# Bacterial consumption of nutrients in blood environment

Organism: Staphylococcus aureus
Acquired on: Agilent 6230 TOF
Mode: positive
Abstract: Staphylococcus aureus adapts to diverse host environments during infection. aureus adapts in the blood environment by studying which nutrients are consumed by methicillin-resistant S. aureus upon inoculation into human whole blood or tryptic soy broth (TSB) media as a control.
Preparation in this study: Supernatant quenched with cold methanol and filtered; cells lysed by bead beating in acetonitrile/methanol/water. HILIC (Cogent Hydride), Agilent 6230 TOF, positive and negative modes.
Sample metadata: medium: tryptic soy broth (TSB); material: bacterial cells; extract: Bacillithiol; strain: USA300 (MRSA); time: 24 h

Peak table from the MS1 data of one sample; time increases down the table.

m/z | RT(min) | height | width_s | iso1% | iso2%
257.144 | 0.17 | 5.9e3 | 17 | - | -
451.311 | 0.25 | 7.4e3 | 20 | - | -
297.293 | 0.32 | 1.0e4 | 18 | - | -
176.134 | 0.33 | 9.1e3 | 42 | - | -
400.249 | 0.33 | 6.1e3 | 17 | - | -
313.234 | 0.35 | 8.3e3 | 11 | - | -
351.170 | 0.35 | 6.4e3 | 8 | - | -
436.234 | 0.37 | 6.5e3 | 33 | - | -
426.213 | 0.37 | 6.1e3 | 13 | - | -
319.247 | 0.37 | 5.9e3 | 16 | - | -
257.148 | 0.37 | 5.9e3 | 35 | - | -
136.126 | 0.38 | 7.0e3 | 35 | - | -
458.378 | 0.38 | 6.5e3 | 5 | - | -
355.233 | 0.42 | 7.2e3 | 10 | - | -
325.227 | 0.43 | 7.2e3 | 10 | - | -
341.249 | 0.47 | 9.9e3 | 9 | - | -
394.243 | 0.47 | 7.6e3 | 8 | - | -
255.140 | 0.47 | 5.8e3 | 38 | - | -
296.151 | 0.53 | 1.3e4 | 28 | - | -
313.239 | 0.53 | 7.4e3 | 16 | - | -
271.139 | 0.53 | 6.5e3 | 40 | - | -
325.232 | 0.55 | 7.6e3 | 15 | - | -
437.240 | 0.55 | 7.0e3 | 43 | - | -
200.194 | 0.58 | 8.8e3 | 38 | - | -
377.211 | 0.58 | 8.2e3 | 10 | - | -
136.124 | 0.58 | 5.9e3 | 12 | - | -
497.233 | 0.60 | 7.9e3 | 15 | - | -
326.220 | 0.60 | 5.9e3 | 17 | - | -
195.125 | 0.62 | 8.6e3 | 8 | - | -
425.205 | 0.62 | 5.8e3 | 21 | - | -
296.269 | 0.63 | 7.2e3 | 28 | - | -
394.247 | 0.65 | 8.9e3 | 26 | - | -
355.233 | 0.65 | 7.0e3 | 14 | - | -
578.387 | 0.65 | 6.6e3 | 35 | - | -
157.134 | 0.70 | 5.9e3 | 13 | - | -
325.229 | 0.72 | 6.6e3 | 25 | - | -
377.210 | 0.75 | 8.9e3 | 13 | - | -
451.314 | 0.75 | 7.0e3 | 23 | - | -
319.154 | 0.77 | 1.3e4 | 4 | - | -
377.205 | 0.77 | 1.0e4 | 33 | - | -
319.243 | 0.77 | 6.0e3 | 21 | - | -
176.138 | 0.78 | 9.0e3 | 9 | - | -
381.218 | 0.78 | 8.6e3 | 12 | - | -
426.205 | 0.80 | 7.0e3 | 11 | - | -
249.118 | 0.80 | 5.8e3 | 31 | - | -
296.154 | 0.82 | 1.1e4 | 9 | - | -
218.211 | 0.82 | 6.0e3 | 30 | - | -
436.229 | 0.82 | 5.9e3 | 13 | - | -
524.381 | 0.83 | 6.2e3 | 16 | - | -
538.395 | 0.83 | 6.0e3 | 8 | - | -
598.382 | 0.85 | 2.1e4 | 8 | 42 | -
497.277 | 0.85 | 1.7e4 | 10 | - | -
823.423 | 0.85 | 9.7e3 | 7 | 61 | -
595.355 | 0.85 | 8.9e3 | 6 | - | -
195.126 | 0.85 | 8.1e3 | 9 | - | -
606.442 | 0.85 | 6.6e3 | 5 | - | -
361.231 | 0.85 | 6.2e3 | 8 | - | -
1137.738 | 0.85 | 6.2e3 | 4 | - | -
507.341 | 0.85 | 5.9e3 | 7 | - | -
961.586 | 0.87 | 4.3e4 | 6 | 59 | 22
548.369 | 0.87 | 4.2e4 | 8 | - | -
476.315 | 0.87 | 4.2e4 | 8 | 23 | -
516.326 | 0.87 | 2.3e4 | 7 | - | -
576.418 | 0.87 | 1.8e4 | 9 | - | -
538.319 | 0.87 | 1.7e4 | 6 | - | -
812.632 | 0.87 | 1.6e4 | 8 | 62 | -
632.447 | 0.87 | 1.5e4 | 9 | 53 | -
607.348 | 0.87 | 1.4e4 | 6 | - | -
756.571 | 0.87 | 1.3e4 | 6 | 56 | -
555.328 | 0.87 | 1.3e4 | 7 | - | -
550.338 | 0.87 | 7.6e3 | 6 | - | -
487.306 | 0.88 | 4.4e4 | 7 | 37 | -
616.456 | 0.88 | 2.0e4 | 9 | 50 | -
560.396 | 0.88 | 1.5e4 | 6 | - | -
517.351 | 0.88 | 1.2e4 | 8 | - | -
509.284 | 0.88 | 1.2e4 | 6 | - | -
824.632 | 0.88 | 1.2e4 | 6 | 62 | -
610.379 | 0.88 | 1.1e4 | 7 | - | -
519.350 | 0.88 | 1.1e4 | 8 | - | -
519.266 | 0.88 | 1.1e4 | 8 | 51 | -
561.397 | 0.88 | 1.0e4 | 7 | - | -
973.583 | 0.88 | 9.7e3 | 4 | - | -
768.569 | 0.88 | 9.6e3 | 5 | 63 | -
644.458 | 0.88 | 8.2e3 | 5 | - | -
319.142 | 0.88 | 7.2e3 | 7 | - | -
567.332 | 0.88 | 7.0e3 | 4 | - | -
619.442 | 0.88 | 6.1e3 | 42 | - | -
402.189 | 0.88 | 6.0e3 | 5 | - | -
209.175 | 0.88 | 5.9e3 | 9 | - | -
575.400 | 0.90 | 8.0e3 | 8 | - | -
532.395 | 0.92 | 7.2e3 | 7 | - | -
135.106 | 0.93 | 2.3e4 | 11 | - | -
151.129 | 0.93 | 9.8e3 | 21 | - | -
363.311 | 0.93 | 8.9e3 | 11 | - | -
696.350 | 0.97 | 4.9e4 | 4 | - | -
754.384 | 0.97 | 4.5e4 | 4 | 55 | -
697.362 | 0.97 | 3.4e4 | 4 | - | -
679.457 | 0.97 | 3.4e4 | 5 | - | -
702.217 | 0.97 | 3.3e4 | 5 | 68 | -
776.234 | 0.97 | 3.0e4 | 5 | 75 | -
628.199 | 0.97 | 2.8e4 | 4 | - | -
654.341 | 0.97 | 2.7e4 | 4 | - | -
670.472 | 0.98 | 4.2e4 | 5 | 55 | -
671.389 | 0.98 | 4.2e4 | 5 | 44 | -
695.352 | 0.98 | 4.1e4 | 4 | - | -
590.436 | 0.98 | 3.2e4 | 4 | - | -
1083.697 | 0.98 | 3.2e4 | 6 | - | -
667.180 | 0.98 | 2.6e4 | 4 | - | -
701.441 | 0.98 | 2.4e4 | 5 | 46 | -
593.163 | 0.98 | 2.4e4 | 4 | - | -
675.428 | 0.98 | 2.2e4 | 4 | - | -
593.406 | 0.98 | 1.8e4 | 5 | - | -
700.320 | 0.98 | 1.7e4 | 4 | - | -
421.350 | 0.98 | 1.2e4 | 7 | - | -
506.347 | 1.00 | 5.4e4 | 4 | 40 | -
519.145 | 1.00 | 5.0e4 | 5 | - | -
1082.708 | 1.00 | 4.7e4 | 4 | - | -
992.690 | 1.00 | 3.9e4 | 4 | - | -
391.293 | 1.00 | 3.9e4 | 5 | - | -
463.138 | 1.00 | 3.8e4 | 4 | - | -
562.405 | 1.00 | 3.5e4 | 3 | - | -
445.127 | 1.00 | 3.4e4 | 5 | - | -
690.324 | 1.00 | 3.2e4 | 6 | - | -
552.331 | 1.00 | 2.5e4 | 4 | - | -
530.346 | 1.00 | 2.1e4 | 4 | - | -
850.252 | 1.00 | 1.8e4 | 4 | 79 | 76
863.443 | 1.00 | 1.6e4 | 4 | - | -
703.462 | 1.00 | 1.6e4 | 4 | - | -
668.378 | 1.00 | 1.0e4 | 4 | - | -
279.310 | 1.02 | 5.0e4 | 5 | - | -
473.329 | 1.02 | 4.6e4 | 4 | - | -
1186.772 | 1.02 | 3.9e4 | 4 | 84 | -
698.501 | 1.02 | 3.7e4 | 6 | 45 | -
441.329 | 1.02 | 3.0e4 | 6 | - | -
586.444 | 1.02 | 3.0e4 | 5 | - | -
1098.698 | 1.02 | 2.9e4 | 4 | - | -
557.300 | 1.02 | 2.2e4 | 4 | - | -
450.357 | 1.02 | 1.9e4 | 5 | - | -
1019.776 | 1.03 | 3.1e4 | 4 | - | -
259.200 | 1.03 | 3.0e4 | 3 | - | -
435.335 | 1.03 | 2.3e4 | 4 | - | -
694.496 | 1.03 | 2.1e4 | 10 | - | -
368.395 | 1.03 | 2.1e4 | 4 | - | -
1137.744 | 1.03 | 1.8e4 | 5 | - | -
1011.585 | 1.03 | 1.8e4 | 7 | - | -
746.506 | 1.03 | 1.5e4 | 6 | - | -
81.069 | 1.05 | 4.7e4 | 4 | - | -
335.140 | 1.05 | 4.3e4 | 6 | - | -
786.535 | 1.05 | 4.1e4 | 10 | 61 | -
249.193 | 1.05 | 3.2e4 | 6 | - | -
856.567 | 1.05 | 3.1e4 | 10 | 63 | -
708.511 | 1.05 | 2.9e4 | 10 | - | -
821.601 | 1.05 | 2.4e4 | 10 | - | -
848.658 | 1.05 | 1.6e4 | 10 | - | -
735.510 | 1.05 | 1.6e4 | 4 | - | -
449.357 | 1.07 | 4.4e4 | 4 | - | -
417.326 | 1.07 | 2.9e4 | 4 | - | -
972.752 | 1.07 | 2.9e4 | 4 | - | -
751.520 | 1.07 | 2.0e4 | 6 | 71 | -
974.755 | 1.07 | 1.8e4 | 5 | - | -
235.205 | 1.07 | 1.4e4 | 4 | - | -
325.224 | 1.08 | 5.3e4 | 4 | - | -
284.300 | 1.08 | 4.6e4 | 5 | - | -
333.306 | 1.08 | 4.1e4 | 4 | - | -
520.417 | 1.08 | 3.9e4 | 5 | - | -
253.184 | 1.08 | 3.8e4 | 10 | - | -
354.344 | 1.08 | 3.6e4 | 6 | - | -
264.098 | 1.08 | 3.6e4 | 4 | - | -
205.199 | 1.08 | 3.1e4 | 5 | - | -
149.025 | 1.08 | 2.6e4 | 6 | - | -
308.216 | 1.08 | 2.5e4 | 4 | - | -
352.333 | 1.08 | 2.5e4 | 4 | - | -
918.707 | 1.08 | 2.4e4 | 4 | - | -
679.437 | 1.08 | 2.3e4 | 10 | - | -
191.145 | 1.08 | 2.3e4 | 4 | - | -
280.268 | 1.08 | 2.1e4 | 11 | - | -
661.157 | 1.08 | 1.5e4 | 4 | - | -
458.262 | 1.10 | 4.6e4 | 5 | - | -
867.525 | 1.10 | 4.2e4 | 6 | 57 | -
474.272 | 1.10 | 3.2e4 | 7 | - | -
314.310 | 1.10 | 3.0e4 | 4 | - | -
239.166 | 1.10 | 2.8e4 | 12 | - | -
342.343 | 1.10 | 2.6e4 | 4 | - | -
312.331 | 1.10 | 2.2e4 | 6 | - | -
341.355 | 1.10 | 2.1e4 | 5 | - | -
1017.738 | 1.10 | 2.0e4 | 4 | 69 | -
497.257 | 1.10 | 1.9e4 | 5 | - | -
689.512 | 1.10 | 1.8e4 | 6 | - | -
243.233 | 1.10 | 1.8e4 | 6 | - | -
631.472 | 1.10 | 1.2e4 | 4 | - | -
495.242 | 1.12 | 5.2e4 | 5 | - | -
322.301 | 1.12 | 4.6e4 | 5 | - | -
413.328 | 1.12 | 3.8e4 | 5 | - | -
446.264 | 1.12 | 3.0e4 | 7 | - | -
123.116 | 1.12 | 2.4e4 | 5 | - | -
478.228 | 1.12 | 2.3e4 | 5 | - | -
509.353 | 1.12 | 1.6e4 | 4 | - | -
747.550 | 1.12 | 1.6e4 | 6 | - | -
869.557 | 1.12 | 1.5e4 | 4 | - | -
1015.673 | 1.12 | 1.2e4 | 6 | - | -
827.497 | 1.13 | 5.3e4 | 4 | - | -
169.160 | 1.13 | 5.2e4 | 7 | - | -
453.327 | 1.13 | 4.2e4 | 4 | - | -
380.343 | 1.13 | 3.9e4 | 4 | - | -
394.353 | 1.13 | 3.8e4 | 9 | - | -
169.124 | 1.13 | 3.4e4 | 7 | - | -
421.359 | 1.13 | 3.1e4 | 5 | - | -
637.410 | 1.13 | 3.0e4 | 4 | - | -
501.353 | 1.13 | 3.0e4 | 4 | - | -
457.351 | 1.13 | 2.8e4 | 8 | - | -
151.128 | 1.13 | 1.8e4 | 7 | - | -
731.496 | 1.13 | 1.6e4 | 9 | - | -
71.050 | 1.13 | 1.3e4 | 23 | - | -
424.368 | 1.15 | 5.0e4 | 4 | - | -
131.108 | 1.15 | 4.9e4 | 26 | - | -
146.070 | 1.15 | 4.7e4 | 8 | - | -
820.599 | 1.15 | 4.4e4 | 11 | - | -
213.153 | 1.15 | 4.1e4 | 8 | - | -
299.192 | 1.15 | 4.1e4 | 4 | - | -
193.161 | 1.15 | 4.0e4 | 8 | - | -
225.188 | 1.15 | 4.0e4 | 7 | - | -
155.142 | 1.15 | 3.7e4 | 6 | - | -
237.189 | 1.15 | 3.6e4 | 5 | - | -
209.109 | 1.15 | 3.0e4 | 4 | - | -
179.165 | 1.15 | 2.0e4 | 19 | - | -
739.541 | 1.15 | 1.3e4 | 4 | - | -
73.065 | 1.17 | 5.0e4 | 25 | - | -
185.154 | 1.17 | 4.8e4 | 4 | - | -
141.092 | 1.17 | 4.0e4 | 5 | - | -
157.126 | 1.17 | 2.6e4 | 7 | - | -
465.381 | 1.17 | 2.3e4 | 6 | - | -
55.029 | 1.17 | 1.8e4 | 25 | - | -
129.056 | 1.17 | 1.7e4 | 13 | - | -
93.091 | 1.17 | 1.6e4 | 21 | - | -
83.060 | 1.17 | 1.2e4 | 18 | - | -
209.159 | 1.18 | 5.3e4 | 9 | - | -
141.128 | 1.18 | 4.9e4 | 8 | - | -
107.106 | 1.18 | 4.5e4 | 22 | - | -
451.367 | 1.18 | 4.4e4 | 5 | - | -
125.096 | 1.18 | 3.9e4 | 7 | - | -
1061.491 | 1.18 | 3.1e4 | 8 | 72 | 78
98.096 | 1.18 | 2.7e4 | 8 | - | -
184.171 | 1.18 | 2.7e4 | 10 | - | -
482.408 | 1.18 | 2.7e4 | 4 | - | -
753.549 | 1.18 | 2.1e4 | 4 | 51 | -
1005.433 | 1.18 | 1.9e4 | 8 | - | -
1007.433 | 1.18 | 1.7e4 | 13 | - | -
200.097 | 1.18 | 1.6e4 | 19 | - | -
448.260 | 1.18 | 1.5e4 | 10 | - | -
549.085 | 1.18 | 1.2e4 | 19 | - | -
394.248 | 1.18 | 1.0e4 | 20 | - | -
468.396 | 1.20 | 5.1e4 | 5 | - | -
461.282 | 1.20 | 4.9e4 | 4 | - | -
144.138 | 1.20 | 4.9e4 | 5 | - | -
531.393 | 1.20 | 3.3e4 | 8 | - | -
57.070 | 1.20 | 2.8e4 | 16 | - | -
202.181 | 1.20 | 2.4e4 | 5 | - | -
312.237 | 1.20 | 2.4e4 | 9 | - | -
526.435 | 1.20 | 2.2e4 | 6 | - | -
406.331 | 1.20 | 1.9e4 | 6 | - | -
202.218 | 1.20 | 1.8e4 | 15 | - | -
110.061 | 1.20 | 1.7e4 | 5 | - | -
149.123 | 1.20 | 1.7e4 | 8 | - | -
440.222 | 1.20 | 1.5e4 | 13 | - | -
142.126 | 1.20 | 1.5e4 | 4 | - | -
312.119 | 1.20 | 1.4e4 | 13 | - | -
306.171 | 1.20 | 1.3e4 | 11 | - | -
393.222 | 1.20 | 1.3e4 | 10 | - | -
155.050 | 1.22 | 5.2e4 | 12 | - | -
73.028 | 1.22 | 4.8e4 | 4 | - | -
114.055 | 1.22 | 4.4e4 | 3 | - | -
242.129 | 1.22 | 3.6e4 | 16 | - | -
114.091 | 1.22 | 3.4e4 | 9 | - | -
131.071 | 1.22 | 3.3e4 | 4 | - | -
263.190 | 1.22 | 2.6e4 | 8 | - | -
287.155 | 1.22 | 2.5e4 | 4 | - | -
366.168 | 1.22 | 2.0e4 | 8 | - | -
355.130 | 1.22 | 1.7e4 | 9 | - | -
200.172 | 1.22 | 1.6e4 | 7 | - | -
485.269 | 1.22 | 1.5e4 | 11 | - | -
476.329 | 1.22 | 1.2e4 | 10 | - | -
565.371 | 1.22 | 1.1e4 | 4 | - | -
232.160 | 1.23 | 4.7e4 | 4 | - | -
512.421 | 1.23 | 4.7e4 | 5 | - | -
128.112 | 1.23 | 4.5e4 | 9 | - | -
205.183 | 1.23 | 2.9e4 | 4 | - | -
130.086 | 1.23 | 2.8e4 | 10 | - | -
285.259 | 1.23 | 2.4e4 | 4 | - | -
203.166 | 1.23 | 1.9e4 | 13 | - | -
575.416 | 1.23 | 1.9e4 | 5 | - | -
964.469 | 1.23 | 9.4e3 | 15 | - | -
887.570 | 1.25 | 5.1e4 | 4 | - | -
471.279 | 1.25 | 4.7e4 | 5 | - | -
561.403 | 1.25 | 4.2e4 | 4 | - | -
556.446 | 1.25 | 4.1e4 | 4 | - | -
116.069 | 1.25 | 3.5e4 | 19 | - | -
493.263 | 1.25 | 2.9e4 | 4 | - | -
158.119 | 1.25 | 2.2e4 | 5 | - | -
137.133 | 1.25 | 2.0e4 | 10 | - | -
570.460 | 1.25 | 1.9e4 | 5 | - | -
150.092 | 1.25 | 1.6e4 | 5 | - | -
99.080 | 1.27 | 4.5e4 | 5 | - | -
924.660 | 1.27 | 4.3e4 | 5 | 56 | -
168.141 | 1.27 | 4.2e4 | 5 | - | -
299.265 | 1.27 | 2.8e4 | 5 | - | -
228.095 | 1.27 | 2.5e4 | 7 | - | -
221.179 | 1.27 | 1.9e4 | 4 | - | -
551.509 | 1.27 | 1.7e4 | 18 | - | -
519.340 | 1.27 | 1.1e4 | 6 | - | -
413.225 | 1.27 | 8.7e3 | 16 | - | -
387.245 | 1.28 | 4.7e4 | 4 | - | -
112.039 | 1.28 | 3.8e4 | 6 | - | -
216.093 | 1.28 | 2.8e4 | 9 | - | -
125.132 | 1.28 | 2.7e4 | 4 | - | -
266.198 | 1.28 | 2.5e4 | 5 | - | -
104.072 | 1.28 | 2.5e4 | 7 | - | -
307.219 | 1.28 | 1.8e4 | 4 | - | -
388.254 | 1.28 | 1.6e4 | 7 | - | -
259.117 | 1.28 | 1.2e4 | 6 | - | -
437.233 | 1.28 | 9.3e3 | 5 | - | -
114.094 | 1.30 | 4.9e4 | 8 | - | -
148.134 | 1.30 | 4.8e4 | 24 | - | -
516.251 | 1.30 | 4.2e4 | 15 | - | -
162.150 | 1.30 | 4.1e4 | 21 | - | -
271.157 | 1.30 | 2.8e4 | 5 | - | -
176.058 | 1.30 | 2.8e4 | 10 | - | -
449.304 | 1.30 | 2.5e4 | 5 | - | -
280.097 | 1.30 | 2.3e4 | 6 | - | -
370.227 | 1.30 | 1.9e4 | 16 | - | -
302.131 | 1.30 | 1.6e4 | 8 | - | -
83.084 | 1.30 | 1.6e4 | 14 | - | -
120.049 | 1.30 | 1.5e4 | 8 | - | -
809.584 | 1.32 | 5.4e4 | 6 | 55 | 17
55.054 | 1.32 | 4.9e4 | 7 | - | -
175.171 | 1.32 | 4.4e4 | 13 | - | -
189.188 | 1.32 | 4.1e4 | 6 | - | -
764.556 | 1.32 | 4.0e4 | 5 | 53 | -
85.080 | 1.32 | 1.9e4 | 30 | - | -
286.100 | 1.32 | 1.3e4 | 6 | - | -
329.289 | 1.32 | 1.2e4 | 7 | - | -
319.141 | 1.32 | 1.2e4 | 8 | - | -
79.021 | 1.32 | 9.7e3 | 6 | - | -
62.051 | 1.32 | 7.5e3 | 7 | - | -
1006.433 | 1.32 | 7.3e3 | 4 | - | -
149.120 | 1.33 | 4.0e4 | 15 | - | -
217.188 | 1.33 | 1.2e4 | 12 | - | -
537.398 | 1.33 | 1.0e4 | 7 | - | -
750.408 | 1.33 | 9.7e3 | 6 | - | -
477.452 | 1.33 | 7.1e3 | 6 | - | -
97.101 | 1.33 | 6.1e3 | 7 | - | -
945.724 | 1.35 | 1.6e4 | 7 | 65 | -
820.537 | 1.35 | 1.4e4 | 8 | 68 | -
767.566 | 1.35 | 9.7e3 | 9 | - | -
666.465 | 1.35 | 9.6e3 | 8 | - | -
794.516 | 1.35 | 9.3e3 | 7 | - | -
848.528 | 1.35 | 8.9e3 | 5 | - | -
1002.793 | 1.35 | 8.8e3 | 5 | - | -
719.357 | 1.35 | 7.8e3 | 10 | - | -
806.522 | 1.35 | 7.2e3 | 4 | - | -
395.369 | 1.38 | 1.1e4 | 11 | - | -
415.219 | 1.38 | 1.0e4 | 8 | - | -
792.500 | 1.38 | 8.4e3 | 5 | - | -
793.504 | 1.38 | 6.9e3 | 6 | - | -
201.098 | 1.40 | 7.2e3 | 5 | - | -
715.548 | 1.40 | 6.0e3 | 7 | - | -
191.078 | 1.40 | 5.8e3 | 6 | - | -
613.575 | 1.43 | 1.1e4 | 7 | - | -
515.417 | 1.43 | 6.7e3 | 9 | - | -
200.060 | 1.45 | 9.3e3 | 9 | - | -
333.307 | 1.45 | 6.0e3 | 9 | - | -
565.567 | 1.47 | 3.0e4 | 10 | 43 | -
189.104 | 1.47 | 1.3e4 | 6 | - | -
518.349 | 1.47 | 1.3e4 | 13 | - | -
391.290 | 1.47 | 1.2e4 | 7 | - | -
315.182 | 1.47 | 1.1e4 | 12 | - | -
215.128 | 1.47 | 1.1e4 | 10 | - | -
421.360 | 1.47 | 1.0e4 | 10 | - | -
517.357 | 1.47 | 9.9e3 | 11 | - | -
244.194 | 1.47 | 9.9e3 | 12 | - | -
219.063 | 1.47 | 9.5e3 | 9 | - | -
593.577 | 1.47 | 8.8e3 | 5 | - | -
356.133 | 1.47 | 8.8e3 | 9 | - | -
519.359 | 1.47 | 8.6e3 | 9 | - | -
337.149 | 1.47 | 8.5e3 | 10 | - | -
459.315 | 1.47 | 8.4e3 | 9 | - | -
363.312 | 1.47 | 7.8e3 | 9 | - | -
465.380 | 1.47 | 6.3e3 | 6 | - | -
419.317 | 1.47 | 6.1e3 | 9 | - | -
464.353 | 1.47 | 5.9e3 | 8 | - | -
350.149 | 1.48 | 2.2e4 | 20 | - | -
249.115 | 1.48 | 1.5e4 | 12 | - | -
218.155 | 1.48 | 1.5e4 | 11 | - | -
520.413 | 1.48 | 6.6e3 | 11 | - | -
324.202 | 1.48 | 6.3e3 | 8 | - | -
489.341 | 1.48 | 5.7e3 | 4 | - | -
365.162 | 1.50 | 5.0e4 | 9 | - | -
527.340 | 1.50 | 3.4e4 | 4 | - | -
901.586 | 1.50 | 2.5e4 | 5 | - | -
482.411 | 1.50 | 1.2e4 | 180 | - | -
526.437 | 1.50 | 1.2e4 | 161 | - | -
